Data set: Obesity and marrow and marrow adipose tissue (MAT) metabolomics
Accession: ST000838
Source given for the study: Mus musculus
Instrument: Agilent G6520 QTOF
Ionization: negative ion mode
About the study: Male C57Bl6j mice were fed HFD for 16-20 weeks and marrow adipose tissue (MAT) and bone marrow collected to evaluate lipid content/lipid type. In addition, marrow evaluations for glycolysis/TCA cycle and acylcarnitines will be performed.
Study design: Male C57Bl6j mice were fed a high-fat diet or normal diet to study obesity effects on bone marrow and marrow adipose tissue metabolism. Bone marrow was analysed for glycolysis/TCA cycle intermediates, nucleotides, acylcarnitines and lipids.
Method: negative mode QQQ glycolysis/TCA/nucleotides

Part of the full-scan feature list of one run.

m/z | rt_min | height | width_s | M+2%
331.103 | 21.67 | 1.2e3 | 29 | -
502.271 | 21.67 | 1.1e3 | 53 | -
581.355 | 21.67 | 8.7e2 | 22 | -
527.276 | 21.67 | 7.8e2 | 18 | -
743.061 | 21.69 | 1.5e3 | 8 | -
176.048 | 21.69 | 1.5e3 | 27 | -
464.271 | 21.71 | 1.2e3 | 175 | -
477.266 | 21.71 | 1.1e3 | 9 | -
389.135 | 21.71 | 9.4e2 | 12 | -
531.307 | 21.72 | 1.2e3 | 31 | -
389.126 | 21.72 | 1.1e3 | 20 | -
445.243 | 21.72 | 1.0e3 | 8 | -
491.270 | 21.74 | 1.0e3 | 24 | -
235.924 | 21.74 | 9.3e2 | 60 | -
447.269 | 21.76 | 1.2e3 | 48 | -
343.998 | 21.76 | 1.1e3 | 18 | -
850.133 | 21.77 | 1.0e3 | 13 | -
375.182 | 21.77 | 9.3e2 | 12 | -
119.012 | 21.77 | 9.3e2 | 8 | -
356.999 | 21.77 | 8.8e2 | 37 | -
416.272 | 21.77 | 8.5e2 | 34 | -
388.137 | 21.79 | 1.2e3 | 21 | -
430.839 | 21.79 | 7.8e2 | 53 | -
517.284 | 21.81 | 1.4e3 | 104 | -
329.095 | 21.81 | 1.0e3 | 33 | -
419.214 | 21.81 | 9.1e2 | 10 | -
404.992 | 21.82 | 1.0e3 | 9 | -
544.305 | 21.82 | 9.1e2 | 39 | -
408.283 | 21.82 | 8.7e2 | 22 | -
477.271 | 21.84 | 1.3e3 | 84 | -
398.959 | 21.84 | 1.2e3 | 8 | -
316.063 | 21.84 | 9.2e2 | 5 | -
545.293 | 21.84 | 7.8e2 | 25 | -
248.052 | 21.84 | 7.7e2 | 13 | -
360.973 | 21.86 | 1.0e3 | 9 | -
637.342 | 21.86 | 9.9e2 | 80 | -
546.311 | 21.86 | 8.9e2 | 13 | -
344.003 | 21.87 | 1.5e3 | 17 | -
352.861 | 21.89 | 1.1e3 | 56 | -
440.876 | 21.91 | 1.5e3 | 218 | -
